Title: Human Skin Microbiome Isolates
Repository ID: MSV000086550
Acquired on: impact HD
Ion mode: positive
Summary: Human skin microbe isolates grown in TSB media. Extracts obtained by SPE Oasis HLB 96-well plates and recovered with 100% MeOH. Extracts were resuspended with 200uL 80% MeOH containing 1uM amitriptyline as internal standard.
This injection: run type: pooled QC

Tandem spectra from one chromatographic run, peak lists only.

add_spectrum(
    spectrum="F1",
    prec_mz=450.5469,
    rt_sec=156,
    peak_list={130.9763: 52, 148.9874: 67, 187.0082: 60, 205.0193: 92, 223.0320: 100, 393.9719: 19}
)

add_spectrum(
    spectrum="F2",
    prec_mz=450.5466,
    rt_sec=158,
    peak_list={70.0318: 20, 112.9619: 17, 129.0768: 18, 130.9756: 49, 148.9886: 35, 167.0047: 25, 187.0094: 90, 205.0206: 100, 206.0236: 24, 223.0312: 35, 259.0139: 18}
)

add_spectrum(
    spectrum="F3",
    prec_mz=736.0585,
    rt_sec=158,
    peak_list={112.9636: 4, 115.0097: 11, 130.9774: 34, 148.9893: 17, 167.0014: 7, 377.0093: 14, 386.0128: 6, 602.0229: 15, 622.0267: 88, 623.0323: 13, 644.0110: 100, 645.0148: 16}
)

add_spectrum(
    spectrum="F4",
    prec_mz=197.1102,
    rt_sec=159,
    peak_list={70.0312: 28, 90.9150: 6, 98.0311: 35, 100.0475: 9, 124.0860: 51, 141.1145: 11, 149.0807: 5, 152.0829: 7, 153.0446: 14, 154.0510: 100, 155.0560: 5, 169.1129: 39, 176.9623: 6, 180.0850: 7, 197.1084: 42}
)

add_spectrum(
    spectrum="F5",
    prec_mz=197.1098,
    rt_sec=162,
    peak_list={70.0312: 41, 72.0457: 13, 98.0302: 29, 100.0460: 9, 112.0000: 6, 124.0854: 33, 127.0623: 9, 141.1145: 16, 153.0409: 10, 154.0511: 100, 155.0528: 11, 169.1131: 25, 174.9536: 9, 176.9597: 5, 195.0943: 5, 197.1103: 45}
)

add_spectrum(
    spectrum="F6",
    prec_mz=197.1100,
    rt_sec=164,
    peak_list={70.0313: 20, 72.0481: 18, 83.9830: 5, 92.9902: 11, 98.0304: 40, 100.0469: 19, 109.0379: 5, 123.0682: 6, 124.0856: 55, 125.0453: 7, 125.0889: 10, 126.0543: 8, 141.1139: 26, 153.0423: 14, 154.0512: 100, 155.0550: 10, 169.1121: 34, 180.0808: 8, 197.1110: 51}
)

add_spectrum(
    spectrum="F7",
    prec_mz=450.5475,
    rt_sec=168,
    peak_list={130.9769: 82, 148.9897: 36, 166.9547: 22, 167.0017: 19, 187.0089: 57, 190.9988: 14, 205.0195: 100, 209.0125: 15, 223.0314: 41, 405.0242: 20}
)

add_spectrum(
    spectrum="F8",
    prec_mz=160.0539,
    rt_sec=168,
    peak_list={74.9767: 8, 83.9838: 17, 92.9910: 30, 112.0023: 17, 115.0273: 19, 117.0305: 8, 130.0403: 100, 130.9774: 11, 132.0564: 23, 143.0500: 15, 160.0540: 29}
)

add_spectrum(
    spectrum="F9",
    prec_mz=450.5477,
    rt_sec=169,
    peak_list={70.0320: 38, 86.0285: 19, 112.9636: 25, 129.0764: 17, 130.9768: 62, 148.9885: 28, 166.9562: 23, 167.0010: 24, 187.0071: 78, 205.0195: 100, 206.0221: 17, 223.0325: 45, 377.0056: 27}
)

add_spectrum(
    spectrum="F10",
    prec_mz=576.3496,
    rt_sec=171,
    peak_list={70.0321: 7, 86.0650: 10, 110.0435: 28, 116.0432: 17, 129.0782: 7, 130.9781: 5, 138.0411: 6, 148.9881: 5, 167.0040: 5, 171.0518: 5, 178.1150: 18, 183.1299: 83, 186.1029: 5, 189.0642: 5, 206.1142: 7, 211.1256: 62, 212.1304: 20, 223.1385: 100, 224.1394: 12, 229.1387: 17, 251.1342: 88, 252.1371: 22, 326.1971: 44, 327.1980: 6, 433.2809: 7, 461.2851: 15, 462.2845: 5, 576.3513: 20}
)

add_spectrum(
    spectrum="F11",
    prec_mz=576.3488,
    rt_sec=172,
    peak_list={70.0319: 5, 86.0653: 5, 110.0432: 28, 116.0440: 11, 148.9888: 4, 155.0592: 4, 178.1154: 19, 183.1292: 64, 184.1295: 6, 206.1093: 6, 211.1255: 59, 212.1304: 11, 223.1390: 100, 224.1420: 13, 229.1432: 6, 251.1354: 65, 326.1966: 26, 461.2839: 7, 462.2888: 5, 576.3517: 10}
)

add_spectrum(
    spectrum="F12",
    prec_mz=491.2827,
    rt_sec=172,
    peak_list={70.0317: 8, 96.0521: 5, 116.0436: 10, 120.0541: 12, 129.0778: 12, 136.0505: 45, 137.0560: 7, 169.1122: 6, 175.1012: 5, 217.1177: 7, 226.1376: 4, 227.0859: 9, 229.1385: 100, 230.1414: 26, 235.1305: 13, 263.1241: 9, 366.1936: 4}
)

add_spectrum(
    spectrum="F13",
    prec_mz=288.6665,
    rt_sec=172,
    peak_list={70.0318: 14, 95.0309: 6, 110.0440: 100, 111.0445: 4, 116.0434: 40, 128.0809: 4, 138.0414: 8, 140.0433: 9, 146.0717: 7, 148.9903: 4, 178.1141: 34, 179.1191: 6, 206.1081: 8, 223.1395: 61, 224.1424: 9, 251.1364: 33}
)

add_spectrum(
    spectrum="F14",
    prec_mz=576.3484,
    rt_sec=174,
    peak_list={70.0309: 9, 86.0644: 6, 110.0439: 46, 116.0425: 18, 120.0537: 6, 127.0597: 10, 129.0749: 8, 143.0974: 7, 148.9903: 7, 153.0802: 5, 155.0572: 7, 171.0567: 6, 178.1124: 23, 179.1183: 6, 183.1296: 64, 184.1326: 8, 211.1265: 55, 212.1302: 12, 219.0674: 5, 223.1395: 100, 224.1409: 6, 229.1399: 10, 251.1363: 61, 252.1324: 7, 326.1951: 34, 327.2008: 7, 461.2794: 7, 576.3523: 17}
)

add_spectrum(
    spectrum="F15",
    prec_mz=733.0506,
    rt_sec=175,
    peak_list={115.0086: 6, 130.9763: 9, 148.9901: 7, 167.0018: 6, 377.0109: 9, 386.0147: 5, 622.0258: 27, 623.0326: 5, 644.0111: 100, 645.0130: 14}
)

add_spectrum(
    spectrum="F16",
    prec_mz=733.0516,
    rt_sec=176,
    peak_list={115.0093: 5, 130.9762: 7, 148.9872: 11, 167.0025: 6, 377.0084: 20, 622.0312: 27, 623.0355: 5, 644.0100: 100, 645.0102: 11}
)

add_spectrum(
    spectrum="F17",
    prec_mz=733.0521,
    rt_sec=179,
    peak_list={115.0106: 7, 130.9758: 12, 148.9878: 9, 377.0076: 13, 386.0121: 4, 622.0290: 29, 623.0369: 5, 644.0104: 100, 645.0137: 9}
)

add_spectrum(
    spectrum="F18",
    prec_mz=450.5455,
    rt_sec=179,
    peak_list={70.0319: 13, 102.0270: 12, 110.0440: 10, 129.0767: 18, 130.9757: 40, 136.0526: 13, 148.9883: 67, 167.0012: 35, 187.0096: 41, 205.0194: 100, 207.0392: 10, 223.0327: 62, 357.1005: 15}
)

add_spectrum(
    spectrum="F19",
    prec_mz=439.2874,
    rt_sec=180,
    peak_list={70.0314: 20, 84.0503: 5, 110.0450: 6, 116.0432: 10, 126.0270: 6, 127.0625: 5, 130.9757: 7, 140.0534: 6, 148.9877: 4, 176.9857: 4, 183.1294: 76, 184.1334: 9, 185.1423: 6, 205.0177: 6, 211.1261: 54, 212.1312: 7, 229.1389: 100, 230.1419: 12, 255.0962: 4, 326.1955: 14, 342.2296: 5}
)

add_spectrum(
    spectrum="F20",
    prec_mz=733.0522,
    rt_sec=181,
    peak_list={115.0099: 14, 130.9776: 9, 148.9906: 5, 377.0074: 15, 622.0263: 30, 623.0323: 4, 644.0103: 100, 645.0151: 12}
)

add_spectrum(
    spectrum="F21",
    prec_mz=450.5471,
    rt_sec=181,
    peak_list={70.0308: 16, 102.0260: 12, 120.0532: 13, 130.9750: 51, 148.9888: 59, 155.0589: 12, 166.9993: 27, 187.0085: 51, 188.0090: 15, 205.0206: 100, 223.0307: 46, 233.1197: 12}
)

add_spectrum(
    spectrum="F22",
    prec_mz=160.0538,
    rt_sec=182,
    peak_list={82.9497: 9, 83.9837: 13, 91.0245: 6, 92.9898: 44, 98.9454: 5, 112.0013: 17, 112.9635: 7, 115.0273: 16, 117.0297: 16, 121.0069: 5, 130.0399: 100, 130.9780: 7, 131.0456: 8, 132.0543: 25, 143.0495: 30, 148.9894: 10, 160.0551: 47}
)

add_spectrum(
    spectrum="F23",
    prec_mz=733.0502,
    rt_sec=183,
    peak_list={115.0095: 10, 130.9768: 8, 148.9882: 8, 377.0097: 14, 622.0260: 26, 623.0305: 4, 644.0115: 100, 645.0129: 11}
)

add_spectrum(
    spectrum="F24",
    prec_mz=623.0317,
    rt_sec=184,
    peak_list={287.9343: 4, 289.9305: 6, 331.9439: 11, 351.9515: 7, 353.9459: 5, 393.9631: 20, 395.9594: 4, 413.9710: 14, 415.9667: 13, 455.9820: 18, 457.9795: 5, 475.9901: 22, 477.9854: 38, 540.0038: 99, 541.0079: 9, 558.0141: 29, 623.0311: 100}
)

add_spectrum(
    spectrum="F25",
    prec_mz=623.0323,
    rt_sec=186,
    peak_list={289.9303: 6, 290.9151: 5, 291.9268: 4, 331.9441: 12, 333.9408: 4, 351.9519: 9, 373.9568: 4, 393.9636: 20, 395.9596: 5, 413.9706: 15, 415.9662: 13, 455.9820: 19, 457.9814: 6, 475.9895: 24, 477.9857: 40, 540.0038: 100, 541.0076: 10, 558.0137: 33, 623.0311: 94}
)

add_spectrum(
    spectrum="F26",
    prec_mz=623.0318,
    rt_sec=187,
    peak_list={125.9658: 4, 269.9248: 4, 289.9310: 7, 331.9436: 12, 351.9501: 7, 393.9637: 20, 413.9704: 14, 415.9664: 15, 455.9825: 18, 457.9805: 6, 475.9901: 22, 477.9847: 39, 540.0040: 100, 541.0054: 9, 558.0152: 32, 623.0318: 94}
)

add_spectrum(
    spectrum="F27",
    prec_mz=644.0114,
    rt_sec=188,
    peak_list={84.0491: 6, 86.0279: 9, 110.0429: 8, 120.0546: 10, 127.0634: 7, 129.0815: 8, 136.0542: 5, 143.0605: 9, 155.0588: 13, 169.1103: 6, 171.0540: 9, 183.1299: 7, 197.0757: 7, 197.1098: 7, 211.1248: 11, 226.1012: 8, 243.0945: 6, 263.1237: 7, 454.1928: 6, 622.0243: 6, 644.0106: 100}
)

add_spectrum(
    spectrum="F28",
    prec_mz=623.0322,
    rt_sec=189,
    peak_list={269.9235: 5, 289.9302: 7, 290.9164: 4, 331.9435: 10, 333.9382: 4, 351.9509: 8, 353.9473: 4, 373.9565: 4, 393.9645: 23, 413.9706: 14, 415.9660: 14, 455.9824: 20, 457.9794: 7, 475.9899: 21, 477.9849: 36, 540.0037: 100, 541.0051: 10, 558.0146: 36, 623.0311: 93}
)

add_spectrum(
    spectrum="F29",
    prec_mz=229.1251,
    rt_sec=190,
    peak_list={86.0636: 5, 98.9737: 5, 104.9843: 5, 116.9842: 10, 122.9970: 22, 124.9932: 18, 134.9975: 23, 136.9972: 8, 146.9999: 5, 148.9883: 8, 149.0164: 7, 153.0061: 5, 155.0063: 8, 161.0177: 11, 173.0205: 8, 209.0426: 20, 229.1246: 100}
)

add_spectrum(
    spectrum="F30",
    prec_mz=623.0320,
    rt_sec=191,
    peak_list={289.9295: 6, 290.9153: 4, 331.9444: 11, 351.9513: 8, 393.9628: 19, 395.9593: 5, 413.9695: 13, 415.9664: 12, 455.9835: 19, 457.9769: 7, 475.9902: 21, 477.9848: 39, 540.0037: 100, 541.0062: 9, 558.0140: 32, 623.0315: 92}
)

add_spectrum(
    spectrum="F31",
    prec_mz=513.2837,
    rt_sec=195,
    peak_list={70.0317: 27, 72.0473: 8, 110.0404: 7, 115.0595: 9, 116.0444: 8, 120.0552: 23, 129.0765: 11, 130.9755: 9, 136.0502: 9, 169.1134: 10, 171.1289: 34, 209.0755: 9, 217.1156: 22, 226.1391: 18, 227.0882: 8, 245.0985: 100, 246.1045: 16, 263.1258: 34, 264.1270: 9, 266.1495: 8, 306.1377: 8, 314.1755: 8, 342.1712: 18, 358.2073: 12, 455.2587: 38, 456.2646: 8, 458.2711: 8, 472.2833: 15}
)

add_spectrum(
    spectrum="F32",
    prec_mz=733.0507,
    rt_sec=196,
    peak_list={115.0093: 12, 129.0775: 5, 130.9757: 10, 148.9886: 8, 377.0102: 12, 622.0275: 27, 644.0099: 100, 645.0160: 11}
)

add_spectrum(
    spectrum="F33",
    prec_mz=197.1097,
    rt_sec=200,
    peak_list={70.0319: 43, 72.0479: 13, 98.0319: 33, 100.0462: 7, 124.0858: 39, 125.0461: 4, 136.0230: 6, 137.0478: 7, 141.1158: 18, 152.0897: 4, 153.0435: 17, 154.0511: 100, 155.0565: 9, 169.0758: 5, 169.1115: 27, 180.0834: 5, 195.0939: 6, 197.1095: 47}
)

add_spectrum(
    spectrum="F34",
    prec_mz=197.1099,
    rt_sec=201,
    peak_list={70.0322: 39, 71.0340: 5, 72.0470: 23, 92.9908: 5, 98.0303: 40, 100.0475: 16, 111.9999: 5, 113.0436: 5, 124.0860: 52, 124.9949: 4, 137.0450: 9, 141.1143: 18, 148.9893: 8, 153.0426: 27, 154.0511: 100, 155.0527: 5, 169.1131: 41, 180.0803: 5, 197.1103: 27}
)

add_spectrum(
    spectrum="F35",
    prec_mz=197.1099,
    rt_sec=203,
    peak_list={70.0318: 46, 72.0480: 13, 98.0304: 51, 100.0479: 23, 106.9622: 6, 111.9999: 8, 124.0862: 42, 127.0603: 5, 141.1146: 17, 152.0837: 6, 153.0419: 11, 154.0513: 100, 155.0545: 14, 169.1111: 24, 170.1170: 6, 174.9507: 8, 197.1092: 38}
)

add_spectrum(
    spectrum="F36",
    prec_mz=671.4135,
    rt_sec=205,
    peak_list={70.0308: 7, 120.0562: 13, 155.0558: 6, 195.0956: 5, 217.1180: 12, 218.1208: 4, 245.1134: 15, 263.1252: 6, 279.1609: 13, 360.1847: 11, 376.2147: 24, 377.2184: 7, 473.2709: 100, 474.2740: 40, 475.2721: 5}
)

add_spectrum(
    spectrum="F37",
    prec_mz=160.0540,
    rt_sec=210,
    peak_list={82.9493: 7, 83.9835: 13, 92.9913: 16, 98.9908: 5, 106.0011: 6, 112.0003: 5, 115.0265: 20, 116.0314: 5, 117.0321: 12, 130.0401: 100, 130.9770: 5, 131.0436: 16, 132.0550: 21, 142.0420: 5, 143.0485: 32, 148.9872: 8, 160.0527: 32}
)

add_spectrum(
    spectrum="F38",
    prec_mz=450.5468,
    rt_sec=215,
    peak_list={129.0775: 17, 130.9761: 81, 148.9879: 59, 167.0021: 16, 187.0076: 28, 205.0205: 100, 223.0325: 53, 377.0117: 22, 405.0169: 12}
)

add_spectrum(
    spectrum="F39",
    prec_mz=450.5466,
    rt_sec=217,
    peak_list={130.9770: 56, 148.9910: 34, 166.9987: 34, 187.0092: 86, 205.0210: 100, 217.1131: 18, 223.0314: 76, 226.1351: 20, 359.1370: 23}
)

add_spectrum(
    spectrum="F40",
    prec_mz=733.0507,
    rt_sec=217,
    peak_list={115.0085: 6, 130.9762: 10, 263.1256: 6, 377.0063: 13, 622.0350: 26, 644.0102: 100, 645.0092: 8}
)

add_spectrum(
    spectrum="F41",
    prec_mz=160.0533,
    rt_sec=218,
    peak_list={71.9182: 6, 83.9875: 8, 89.9848: 10, 92.9911: 28, 112.0018: 17, 115.0278: 19, 117.0295: 27, 118.0375: 5, 130.0393: 100, 131.0464: 10, 132.0557: 10, 142.0407: 6, 143.0498: 13, 160.0537: 23}
)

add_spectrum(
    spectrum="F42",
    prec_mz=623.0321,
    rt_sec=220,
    peak_list={125.9659: 4, 287.9363: 5, 289.9308: 6, 331.9439: 9, 351.9515: 7, 353.9466: 4, 393.9636: 23, 413.9709: 11, 415.9671: 11, 455.9832: 18, 457.9799: 6, 475.9902: 21, 477.9851: 36, 478.9815: 4, 540.0032: 100, 541.0064: 9, 558.0151: 32, 623.0319: 92}
)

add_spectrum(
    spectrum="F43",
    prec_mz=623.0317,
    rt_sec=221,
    peak_list={269.9240: 5, 287.9341: 4, 289.9319: 7, 290.9146: 5, 291.9281: 5, 329.9480: 4, 331.9441: 13, 351.9514: 7, 353.9473: 5, 373.9556: 5, 393.9637: 21, 413.9698: 15, 415.9668: 12, 455.9823: 20, 457.9779: 7, 475.9890: 24, 477.9846: 37, 540.0042: 100, 541.0059: 9, 558.0154: 37, 623.0322: 96}
)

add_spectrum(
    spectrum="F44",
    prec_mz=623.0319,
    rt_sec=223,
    peak_list={289.9316: 6, 331.9443: 9, 351.9502: 8, 353.9453: 5, 393.9633: 21, 413.9710: 11, 415.9665: 12, 455.9819: 19, 457.9789: 6, 475.9890: 19, 477.9847: 36, 540.0035: 100, 541.0078: 9, 558.0162: 30, 623.0310: 87}
)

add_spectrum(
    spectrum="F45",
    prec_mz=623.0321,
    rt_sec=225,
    peak_list={289.9306: 6, 291.9264: 4, 331.9438: 11, 351.9511: 7, 353.9446: 4, 393.9634: 22, 413.9697: 14, 415.9669: 13, 455.9828: 19, 457.9774: 6, 475.9906: 21, 477.9859: 41, 540.0042: 100, 541.0071: 9, 558.0159: 33, 623.0317: 98}
)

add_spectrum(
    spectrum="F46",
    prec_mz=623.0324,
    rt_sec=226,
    peak_list={289.9310: 6, 290.9150: 4, 331.9445: 11, 351.9514: 7, 353.9457: 4, 373.9552: 4, 393.9635: 21, 413.9709: 13, 415.9664: 12, 455.9823: 19, 457.9795: 6, 475.9899: 19, 477.9847: 35, 540.0038: 100, 541.0056: 8, 558.0143: 28, 623.0320: 99}
)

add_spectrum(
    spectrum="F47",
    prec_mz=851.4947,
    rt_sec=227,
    peak_list={70.0303: 13, 86.0670: 19, 143.0942: 6, 155.0588: 14, 169.1124: 38, 181.0766: 7, 183.1296: 18, 191.1003: 8, 211.1274: 9, 227.1608: 7, 231.1557: 53, 242.1024: 8, 263.1219: 8, 324.2190: 14, 338.1247: 18, 409.2000: 34, 437.1952: 52, 438.1985: 9, 441.3033: 23, 461.2662: 7, 510.8032: 9, 550.2836: 26, 551.2921: 11, 615.8704: 11, 630.8423: 7, 644.0069: 100, 645.0103: 11, 792.4553: 7}
)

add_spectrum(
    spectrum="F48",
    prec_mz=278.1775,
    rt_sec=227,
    peak_list={84.0498: 6, 91.0240: 44, 105.0416: 53, 115.0273: 13, 117.0431: 63, 118.0460: 6, 129.0442: 21, 141.0459: 8, 155.0632: 42, 178.0573: 31, 179.0650: 39, 180.0682: 5, 190.0584: 5, 191.0663: 100, 192.0723: 26, 193.0814: 16, 203.0675: 28, 204.0745: 32, 205.0829: 54, 206.0862: 9, 207.0984: 5, 217.0845: 10, 218.0920: 66, 219.0958: 11, 231.1007: 6, 233.1166: 88, 234.1211: 14, 278.1773: 49}
)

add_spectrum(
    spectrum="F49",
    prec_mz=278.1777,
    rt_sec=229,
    peak_list={84.0498: 7, 91.0242: 51, 103.0257: 5, 105.0416: 56, 115.0273: 14, 117.0433: 66, 118.0469: 6, 129.0444: 23, 141.0459: 9, 153.0473: 5, 155.0631: 38, 178.0575: 29, 179.0652: 36, 180.0689: 5, 190.0581: 6, 191.0665: 100, 192.0723: 23, 193.0813: 14, 203.0676: 32, 204.0751: 34, 205.0830: 52, 206.0871: 7, 217.0835: 12, 218.0920: 67, 219.0956: 10, 233.1166: 73, 234.1201: 11, 278.1776: 35}
)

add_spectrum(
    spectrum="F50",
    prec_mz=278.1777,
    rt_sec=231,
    peak_list={84.0498: 7, 91.0242: 55, 105.0417: 60, 115.0272: 14, 117.0432: 75, 118.0466: 6, 129.0445: 22, 141.0454: 10, 153.0476: 6, 155.0629: 40, 178.0574: 29, 179.0648: 37, 180.0689: 6, 190.0585: 6, 191.0665: 100, 192.0725: 26, 193.0818: 17, 203.0676: 35, 204.0742: 35, 205.0828: 57, 206.0867: 9, 207.0985: 6, 217.0842: 14, 218.0920: 73, 219.0961: 10, 233.1167: 73, 234.1206: 9, 278.1771: 35}
)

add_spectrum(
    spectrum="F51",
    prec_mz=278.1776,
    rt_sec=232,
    peak_list={91.0240: 40, 105.0414: 55, 115.0278: 12, 117.0432: 76, 118.0468: 6, 129.0452: 32, 141.0460: 9, 153.0486: 5, 155.0627: 41, 156.0671: 6, 178.0572: 31, 179.0645: 31, 180.0683: 7, 190.0596: 7, 191.0658: 100, 192.0709: 21, 193.0819: 14, 203.0680: 26, 204.0748: 30, 205.0825: 52, 206.0870: 7, 217.0835: 13, 218.0921: 73, 219.0945: 8, 231.0988: 6, 233.1171: 85, 234.1206: 13, 278.1759: 29}
)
